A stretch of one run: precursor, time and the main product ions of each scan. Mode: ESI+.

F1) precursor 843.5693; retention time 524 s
strong (>30%): 489.2975
medium (5-30%): 184.0707 341.3012 489.2063 490.3033 491.3115 502.2573 511.2345 511.2841 520.2728
weak (<5%): 379.2911 512.3056

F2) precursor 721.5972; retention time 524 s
strong (>30%): 184.0722 365.3037
medium (5-30%): 365.2555 366.3105 377.2696 378.2700 379.2798 380.2829 719.5153
weak (<5%): 185.0753

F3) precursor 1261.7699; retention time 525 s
strong (>30%): 366.1408
medium (5-30%): 186.0782 204.0869 367.1445

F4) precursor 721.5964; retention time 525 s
strong (>30%): 184.0742 365.3042
medium (5-30%): 85.0657 97.0692 103.0748 177.1711 185.0751 349.2442 353.2736 366.3098 367.2573 376.2746 377.2745 379.2850 393.2963 399.2020
weak (<5%): 133.0879 277.1325 361.2976 367.3062 380.2865 584.3551

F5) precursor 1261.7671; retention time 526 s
strong (>30%): 366.1399
medium (5-30%): 204.0866 367.1440
weak (<5%): 186.0770

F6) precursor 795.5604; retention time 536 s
strong (>30%): 126.0253 337.2545 462.2643 463.2681 480.2814
medium (5-30%): 148.0071 159.1223 173.1323 184.0749 355.2717 356.2643 373.2678 437.1732 438.3088 439.3003 481.2849 482.2831 483.2823 484.2558 498.2952 499.2980 500.2891

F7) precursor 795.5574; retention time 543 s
strong (>30%): 126.0225 184.0728 462.2694 480.2807
medium (5-30%): 161.1316 162.1354 185.0741 208.0655 309.2625 314.1366 319.2444 337.2556 338.2605 355.2612 373.2787 450.2659 457.2213 463.2698 464.2697 481.2844 482.2760 498.2993

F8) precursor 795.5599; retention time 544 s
strong (>30%): 126.0231 337.2514 462.2710 480.2796 481.2815
medium (5-30%): 128.0165 159.1149 161.1316 184.0727 208.0647 227.1427 288.1282 319.2440 338.2464 355.2653 373.2697 463.2776 464.2760 480.2167 482.2779 498.2906 520.2807

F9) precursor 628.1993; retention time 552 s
strong (>30%): 223.0645 285.0132 299.0648 355.0690 356.0701
medium (5-30%): 147.0653 149.0483 225.0454 226.0367 267.0016 268.0055 281.0519 286.0165 287.0128 297.0818 300.0619 357.0712 359.0318 361.0301 371.0967 429.0859 430.0913

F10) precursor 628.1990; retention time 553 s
strong (>30%): 223.0639 225.0450 285.0088 299.0612 355.0716
medium (5-30%): 224.0668 267.0034 281.0524 282.0536 286.0096 287.0039 300.0698 341.0228 356.0786 357.0650 359.0289 360.0245 361.0308 371.1049 373.0784 375.0706 585.4131

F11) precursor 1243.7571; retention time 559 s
strong (>30%): 366.1412
medium (5-30%): 204.0876 367.1448
weak (<5%): 186.0749 366.0838 368.1427

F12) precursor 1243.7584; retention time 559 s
strong (>30%): 366.1415
medium (5-30%): 186.0773 204.0879 367.1441

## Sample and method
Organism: Mus musculus
Acquired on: maXis
Method: C18 reverse phase, ESI positive, maXis Impact HD
Background: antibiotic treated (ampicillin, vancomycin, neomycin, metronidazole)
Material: jejunum
Extract: methanol-water (7:3)
Treatment: gavage of phenylalanocholic, leucocholic and tyrosocholic acid mix
Health: healthy
Project: Antibiotic Mice All Tissue
